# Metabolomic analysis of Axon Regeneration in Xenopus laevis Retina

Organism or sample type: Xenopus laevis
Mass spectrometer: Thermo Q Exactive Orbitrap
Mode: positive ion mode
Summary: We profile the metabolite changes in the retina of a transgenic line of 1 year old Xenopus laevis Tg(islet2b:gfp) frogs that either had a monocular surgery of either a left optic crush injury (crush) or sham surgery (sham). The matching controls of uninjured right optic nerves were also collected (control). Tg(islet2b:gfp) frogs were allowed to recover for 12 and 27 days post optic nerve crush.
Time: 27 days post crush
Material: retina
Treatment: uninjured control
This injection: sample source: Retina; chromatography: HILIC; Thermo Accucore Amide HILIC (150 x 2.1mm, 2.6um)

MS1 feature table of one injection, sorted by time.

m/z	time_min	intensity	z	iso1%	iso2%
498.3984	2.42	2.6e5	-	-	-
525.2864	2.42	2.5e5	-	-	-
114.1277	2.42	2.4e5	-	-	-
434.2655	2.42	2.4e5	-	-	-
556.4405	2.42	2.4e5	-	-	-
521.3345	2.42	2.4e5	-	-	-
752.5136	2.42	2.4e5	1	50	-
669.4162	2.42	2.4e5	-	-	-
179.0632	2.42	2.3e5	-	-	-
609.3865	2.42	2.3e5	-	-	-
97.0763	2.42	2.3e5	-	-	-
506.3228	2.42	2.3e5	-	-	-
440.3569	2.42	2.3e5	-	-	-
529.2699	2.42	2.3e5	-	-	-
228.2316	2.42	2.2e5	-	-	-
449.3471	2.42	2.2e5	-	-	-
272.2939	2.42	2.2e5	-	-	-
465.2599	2.42	2.2e5	-	-	-
393.2846	2.42	2.1e5	-	-	-
158.1536	2.42	2.0e5	-	-	-
244.1900	2.42	2.0e5	-	-	-
613.3385	2.42	2.0e5	-	-	-
277.0769	2.42	2.0e5	-	-	-
429.3173	2.42	2.0e5	-	-	-
195.1487	2.42	2.0e5	-	-	-
394.3515	2.42	2.0e5	-	-	-
796.5392	2.42	1.9e5	-	-	-
359.2212	2.42	1.9e5	-	-	-
459.3276	2.42	1.9e5	-	-	-
400.3044	2.42	1.9e5	-	-	-
589.2700	2.42	1.8e5	-	-	-
368.2881	2.42	1.8e5	-	-	-
87.7021	2.42	1.8e5	-	-	-
129.1384	2.42	1.8e5	-	-	-
441.1753	2.42	1.8e5	-	-	-
511.0841	2.42	1.7e5	-	-	-
121.9743	2.42	1.7e5	-	-	-
213.1380	2.42	1.7e5	-	-	-
401.2860	2.42	1.7e5	-	-	-
557.1776	2.42	1.7e5	-	-	-
396.3306	2.42	1.7e5	-	-	-
659.3509	2.42	1.7e5	-	-	-
499.2206	2.42	1.7e5	-	-	-
600.4658	2.42	1.6e5	-	-	-
172.1691	2.42	1.6e5	-	-	-
389.2496	2.42	1.6e5	-	-	-
336.2732	2.42	1.6e5	-	-	-
336.2361	2.42	1.6e5	-	-	-
91.0536	2.42	1.5e5	-	-	-
407.0486	2.42	1.5e5	-	-	-
283.1742	2.42	1.5e5	-	-	-
740.4612	2.42	1.5e5	-	-	-
586.4505	2.42	1.5e5	-	-	-
590.4237	2.42	1.5e5	-	-	-
422.3825	2.42	1.5e5	-	-	-
560.4134	2.42	1.4e5	-	-	-
146.9800	2.42	1.4e5	-	-	-
677.3221	2.42	1.4e5	-	-	-
531.3850	2.42	1.4e5	-	-	-
487.3592	2.42	1.4e5	-	-	-
87.7014	2.42	1.4e5	-	-	-
417.2076	2.42	1.4e5	-	-	-
432.2366	2.42	1.4e5	-	-	-
230.2472	2.42	1.4e5	-	-	-
536.3632	2.42	1.3e5	-	-	-
473.3433	2.42	1.3e5	-	-	-
146.1171	2.59	9.1e5	-	-	-
180.0584	2.68	1.4e6	-	-	-
349.1819	2.68	1.3e6	1	15	-
388.3923	2.68	1.2e6	-	-	-
132.1016	2.68	1.2e6	-	-	-
369.4271	2.68	1.2e6	1	12	-
139.1226	2.68	1.2e6	-	-	-
133.0757	2.68	1.1e6	-	-	-
476.3049	2.68	1.1e6	-	-	-
118.1225	2.68	1.1e6	-	-	-
320.2881	2.68	9.3e5	1	23	-
270.2782	2.68	9.2e5	1	13	-
312.2885	2.68	9.2e5	1	18	-
155.1440	2.68	9.1e5	-	-	-
198.0971	2.68	9.0e5	-	-	-
393.2079	2.68	8.9e5	-	-	-
365.1559	2.68	8.9e5	-	-	-
330.3143	2.68	8.9e5	1	26	21
91.0544	2.68	8.9e5	-	-	-
208.1173	2.68	8.6e5	-	-	-
296.2937	2.68	8.5e5	1	24	-
144.9817	2.68	8.5e5	-	-	-
488.3564	2.68	8.3e5	1	28	-
119.0853	2.68	8.2e5	-	-	-
331.2079	2.68	8.1e5	-	-	-
242.2834	2.68	8.0e5	1	13	-
195.1221	2.68	7.9e5	-	-	-
321.1298	2.68	7.8e5	1	16	-
566.3435	2.68	7.8e5	1	25	32
215.1247	2.68	7.8e5	-	-	-
342.3355	2.68	7.7e5	-	-	-
359.2212	2.68	7.5e5	-	-	-
366.2909	2.68	7.4e5	1	34	32
271.2734	2.68	6.7e5	-	-	-
195.1486	2.68	6.7e5	-	-	-
116.1069	2.68	6.7e5	-	-	-
409.1819	2.68	6.5e5	1	24	-
132.0029	2.68	6.5e5	-	-	-
522.3175	2.68	6.4e5	1	25	20
336.2360	2.68	6.4e5	-	-	-
664.4607	2.68	6.4e5	-	-	-
453.2079	2.68	6.2e5	1	16	-
196.2054	2.68	6.1e5	-	-	-
277.1040	2.68	6.0e5	-	-	-
182.1898	2.68	6.0e5	-	-	-
111.0917	2.68	5.9e5	-	-	-
240.1797	2.68	5.8e5	-	-	-
299.3047	2.68	5.8e5	1	23	-
313.1974	2.68	5.8e5	-	-	-
173.0779	2.68	5.6e5	-	-	-
127.1227	2.68	5.6e5	-	-	-
375.3437	2.68	5.6e5	-	-	-
319.2945	2.68	5.6e5	-	-	-
119.1178	2.68	5.6e5	-	-	-
153.1381	2.68	5.6e5	-	-	-
233.0778	2.68	5.5e5	-	-	-
251.1845	2.68	5.5e5	-	-	-
130.1588	2.68	5.4e5	-	-	-
313.3645	2.68	5.4e5	-	-	-
160.1327	2.68	5.3e5	-	-	-
203.1748	2.68	5.1e5	-	-	-
328.2318	2.68	5.0e5	-	-	-
158.1535	2.68	4.8e5	-	-	-
444.3302	2.68	4.8e5	-	-	-
493.3117	2.68	4.8e5	1	32	-
239.1481	2.68	4.7e5	-	-	-
553.3117	2.68	4.7e5	-	-	-
641.3639	2.68	4.5e5	1	46	-
301.0740	2.68	4.4e5	-	-	-
121.9742	2.68	4.2e5	-	-	-
497.2342	2.68	4.1e5	-	-	-
389.2559	2.68	4.1e5	-	-	-
258.2783	2.68	4.1e5	-	-	-
597.3377	2.68	4.0e5	1	33	-
631.2987	2.68	3.9e5	-	-	-
495.0885	2.68	3.9e5	1	28	-
537.3381	2.68	3.8e5	-	-	-
368.3510	2.68	3.8e5	-	-	-
587.2726	2.68	3.8e5	-	-	-
268.2108	2.68	3.8e5	-	-	-
302.2832	2.68	3.7e5	-	-	-
449.2857	2.68	3.7e5	1	27	-
155.1174	2.68	3.7e5	-	-	-
254.2833	2.68	3.7e5	-	-	-
481.2601	2.68	3.6e5	-	-	-
255.1557	2.68	3.6e5	-	-	-
375.1952	2.68	3.5e5	-	-	-
172.1690	2.68	3.5e5	-	-	-
278.0664	2.68	3.5e5	-	-	-
296.2423	2.68	3.4e5	-	-	-
581.3638	2.68	3.4e5	-	-	-
273.2609	2.68	3.4e5	-	-	-
509.2858	2.68	3.3e5	-	-	-
340.3198	2.68	3.3e5	-	-	-
148.0964	2.68	3.2e5	-	-	-
146.9799	2.68	3.2e5	-	-	-
90.9769	2.68	3.2e5	-	-	-
220.0896	2.68	3.2e5	-	-	-
277.0767	2.68	3.2e5	-	-	-
675.3247	2.68	3.1e5	-	-	-
372.0941	2.68	3.1e5	-	-	-
460.2675	2.68	3.1e5	-	-	-
319.2813	2.68	3.1e5	-	-	-
91.0535	2.68	3.1e5	-	-	-
193.1330	2.68	3.0e5	-	-	-
114.1277	2.68	3.0e5	-	-	-
202.1795	2.68	3.0e5	-	-	-
483.2466	2.68	3.0e5	-	-	-
141.1018	2.68	3.0e5	-	-	-
244.1899	2.68	2.9e5	-	-	-
342.1006	2.68	2.9e5	-	-	-
685.3900	2.68	2.9e5	1	48	-
391.1919	2.68	2.8e5	-	-	-
362.2465	2.68	2.8e5	-	-	-
543.2466	2.68	2.8e5	-	-	-
228.2315	2.68	2.8e5	-	-	-
240.9662	2.68	2.8e5	-	-	-
172.9792	2.68	2.7e5	-	-	-
482.4034	2.68	2.6e5	-	-	-
252.1433	2.68	2.6e5	-	-	-
188.1639	2.68	2.6e5	-	-	-
342.2626	2.68	2.6e5	-	-	-
186.1846	2.68	2.6e5	-	-	-
200.2002	2.68	2.6e5	-	-	-
280.2990	2.68	2.6e5	-	-	-
328.3198	2.68	2.5e5	-	-	-
393.2845	2.68	2.4e5	-	-	-
214.2158	2.68	2.4e5	-	-	-
525.2864	2.68	2.4e5	-	-	-
104.9924	2.68	2.3e5	-	-	-
129.1384	2.68	2.3e5	-	-	-
438.3773	2.68	2.3e5	-	-	-
193.1807	2.68	2.3e5	-	-	-
405.2596	2.68	2.3e5	-	-	-
173.1069	2.68	2.3e5	-	-	-
719.3509	2.68	2.2e5	-	-	-
272.2937	2.68	2.2e5	-	-	-
421.3157	2.68	2.2e5	-	-	-
250.2005	2.68	2.2e5	-	-	-
569.3122	2.68	2.2e5	-	-	-
140.0678	2.68	2.2e5	-	-	-
120.0806	2.68	2.1e5	-	-	-
370.3667	2.68	2.1e5	-	-	-
174.1483	2.68	2.1e5	-	-	-
611.3727	2.68	2.1e5	-	-	-
144.1379	2.68	2.1e5	-	-	-
295.0872	2.68	2.1e5	-	-	-
656.3921	2.68	2.1e5	-	-	-
400.3043	2.68	2.1e5	-	-	-
655.3986	2.68	2.0e5	-	-	-
334.2859	2.68	2.0e5	-	-	-
230.2471	2.68	2.0e5	-	-	-
303.1404	2.68	2.0e5	-	-	-
625.3896	2.68	2.0e5	-	-	-
315.3075	2.68	2.0e5	-	-	-
283.1740	2.68	2.0e5	-	-	-
242.2469	2.68	1.9e5	-	-	-
317.0480	2.68	1.9e5	-	-	-
571.2987	2.68	1.8e5	-	-	-
526.4294	2.68	1.8e5	-	-	-
165.1382	2.68	1.8e5	-	-	-
410.3461	2.68	1.8e5	-	-	-
156.0416	2.68	1.8e5	-	-	-
472.3614	2.68	1.8e5	-	-	-
179.0632	2.68	1.8e5	-	-	-
213.2318	2.68	1.7e5	-	-	-
339.2631	2.68	1.7e5	-	-	-
425.2856	2.68	1.6e5	-	-	-
424.3616	2.68	1.6e5	-	-	-
615.3245	2.68	1.6e5	-	-	-
659.3510	2.68	1.6e5	-	-	-
407.0485	2.68	1.6e5	-	-	-
468.3878	2.68	1.6e5	-	-	-
155.1538	2.68	1.6e5	-	-	-
108.0808	2.68	1.6e5	-	-	-
443.3325	2.68	1.5e5	-	-	-
206.1016	2.68	1.5e5	-	-	-
286.2728	2.68	1.5e5	-	-	-
483.1636	2.68	1.5e5	-	-	-
321.2968	2.68	1.5e5	-	-	-
729.4157	2.68	1.5e5	-	-	-
106.0652	2.68	1.5e5	-	-	-
97.0762	2.68	1.4e5	-	-	-
440.3562	2.68	1.4e5	-	-	-
222.1692	2.68	1.4e5	-	-	-
270.2419	2.68	1.4e5	-	-	-
465.2596	2.68	1.4e5	-	-	-
394.3220	2.68	1.4e5	-	-	-
176.1429	2.68	1.4e5	-	-	-
394.3512	2.68	1.4e5	-	-	-
416.2838	2.68	1.4e5	-	-	-
377.3593	2.68	1.4e5	-	-	-
454.3719	2.68	1.3e5	-	-	-
432.2364	2.68	1.3e5	-	-	-
763.3766	2.68	1.3e5	-	-	-
697.4385	2.68	1.3e5	-	-	-
358.3456	2.68	1.3e5	-	-	-
389.2493	2.68	1.3e5	-	-	-
532.3825	2.73	1.4e6	1	30	-
318.2780	2.73	1.4e6	-	-	-
620.4348	2.73	1.3e6	1	32	-
298.3457	2.73	1.3e6	1	19	-
79.9901	2.73	1.2e6	-	-	-
154.0719	2.73	1.1e6	-	-	-
314.3042	2.73	1.1e6	-	-	-
284.3384	2.73	1.1e6	-	-	-
374.2613	2.73	9.7e5	-	-	-
285.2891	2.73	9.6e5	-	-	-
87.0920	2.73	9.0e5	-	-	-
564.3572	2.73	8.8e5	-	-	-
836.5188	2.73	8.7e5	1	47	-
102.1279	2.73	8.5e5	-	-	-
313.3201	2.73	8.4e5	1	27	-
270.3145	2.73	8.3e5	1	24	-
212.1485	2.73	8.1e5	-	-	-
608.3831	2.73	7.9e5	-	-	-
708.4869	2.73	7.8e5	1	30	-
698.4221	2.73	7.8e5	1	35	-
599.3875	2.73	7.5e5	1	32	-
75.1003	2.73	7.3e5	-	-	-
371.0910	2.73	7.2e5	-	-	-
354.1474	2.73	7.2e5	-	-	-
178.0718	2.73	7.0e5	-	-	-
320.2936	2.73	6.9e5	-	-	-
330.1987	2.73	6.6e5	-	-	-
610.3695	2.73	6.5e5	-	-	-
285.3271	2.73	6.4e5	-	-	-
654.3954	2.73	6.2e5	-	-	-
95.0606	2.73	6.2e5	-	-	-
362.3678	2.73	6.2e5	-	-	-
652.4086	2.73	6.1e5	-	-	-
81.0451	2.73	6.1e5	-	-	-
282.1901	2.73	5.9e5	-	-	-
353.1845	2.73	5.9e5	-	-	-
437.2342	2.73	5.6e5	-	-	-
123.0789	2.73	5.5e5	-	-	-
308.2421	2.73	5.4e5	-	-	-
71.0820	2.73	5.3e5	-	-	-
387.0858	2.73	4.9e5	-	-	-
300.2886	2.73	4.9e5	-	-	-
784.4872	2.73	4.8e5	-	-	-
100.1122	2.73	4.7e5	-	-	-
696.4352	2.73	4.6e5	-	-	-
405.0518	2.73	4.5e5	-	-	-
376.3560	2.73	4.5e5	-	-	-
338.2596	2.73	4.5e5	-	-	-
612.3664	2.73	4.5e5	-	-	-
69.0453	2.73	4.2e5	-	-	-
360.2366	2.73	4.0e5	-	-	-
752.5128	2.73	3.9e5	1	49	-
316.3200	2.73	3.8e5	-	-	-
477.3081	2.73	3.8e5	-	-	-
541.2604	2.73	3.8e5	-	-	-
665.4638	2.73	3.7e5	-	-	-
786.4741	2.73	3.7e5	-	-	-
478.2914	2.73	3.7e5	-	-	-
576.4307	2.73	3.7e5	-	-	-
864.5507	2.73	3.6e5	-	-	-
372.2579	2.73	3.6e5	-	-	-
556.4400	2.73	3.5e5	-	-	-
740.4610	2.73	3.5e5	-	-	-
84.0641	2.73	3.4e5	-	-	-
389.3955	2.73	3.2e5	-	-	-
594.2954	2.73	3.2e5	-	-	-
200.2367	2.73	3.2e5	-	-	-
839.5382	2.73	3.2e5	-	-	-
742.4476	2.73	3.2e5	-	-	-
536.3635	2.73	3.1e5	-	-	-
527.2726	2.73	3.0e5	-	-	-
550.6265	2.73	2.9e5	-	-	-
87.6950	2.73	2.9e5	-	-	-
360.2883	2.73	2.9e5	-	-	-
354.4082	2.73	2.9e5	-	-	-
301.2040	2.73	2.9e5	-	-	-
445.3336	2.73	2.7e5	-	-	-
115.1229	2.73	2.6e5	-	-	-
511.0839	2.73	2.6e5	-	-	-
635.3644	2.73	2.6e5	-	-	-
326.2524	2.73	2.6e5	-	-	-
669.4162	2.73	2.6e5	-	-	-
246.0258	2.73	2.6e5	-	-	-
562.4151	2.73	2.5e5	-	-	-
362.3040	2.73	2.4e5	-	-	-
286.3306	2.73	2.4e5	-	-	-
276.2678	2.73	2.4e5	-	-	-
796.5387	2.73	2.4e5	-	-	-
348.3160	2.73	2.4e5	-	-	-
258.3057	2.73	2.3e5	-	-	-
557.1777	2.73	2.3e5	-	-	-
343.3388	2.73	2.2e5	-	-	-
614.4814	2.73	2.1e5	-	-	-
512.4141	2.73	2.1e5	-	-	-
284.2575	2.73	2.1e5	-	-	-
570.4552	2.73	2.0e5	-	-	-
479.0940	2.73	2.0e5	-	-	-
213.1379	2.73	2.0e5	-	-	-
613.3377	2.73	1.9e5	-	-	-
116.1433	2.73	1.9e5	-	-	-
200.0537	2.73	1.9e5	-	-	-
97.0399	2.73	1.8e5	-	-	-
342.3720	2.73	1.8e5	-	-	-
372.2422	2.73	1.8e5	-	-	-
356.3148	2.73	1.7e5	-	-	-
195.0983	2.73	1.6e5	-	-	-
83.0817	2.73	1.6e5	-	-	-
210.1338	2.73	1.5e5	-	-	-
101.1075	2.73	1.5e5	-	-	-
414.3351	2.75	1.8e5	-	-	-
121.0161	2.75	1.6e5	-	-	-
284.3235	2.78	3.0e5	-	-	-
838.5353	2.80	4.3e5	-	-	-
286.3094	2.80	3.7e5	-	-	-
565.3599	2.80	1.7e5	-	-	-
310.2212	2.80	1.7e5	-	-	-
828.5128	2.80	1.6e5	-	-	-
288.2886	2.87	5.6e5	1	20	-
159.0273	2.87	3.1e5	-	-	-
175.0012	2.87	2.9e5	-	-	-
284.3386	2.87	2.6e5	-	-	-
285.3270	2.87	2.4e5	-	-	-
388.2403	2.89	4.3e5	1	26	-
83.0608	3.03	1.3e6	-	-	-
305.3021	3.06	1.4e6	1	11	-
79.9902	3.06	8.4e5	-	-	-
146.1172	3.06	7.8e5	1	11	-
88.1124	3.06	6.2e5	-	-	-
282.3147	3.06	6.1e5	-	-	-
352.1812	3.06	5.6e5	-	-	-
228.2679	3.06	5.3e5	-	-	-
167.1538	3.06	4.6e5	-	-	-
284.3220	3.06	4.5e5	-	-	-
326.3770	3.06	4.0e5	-	-	-
280.0958	3.06	3.9e5	-	-	-
318.2781	3.06	3.8e5	-	-	-
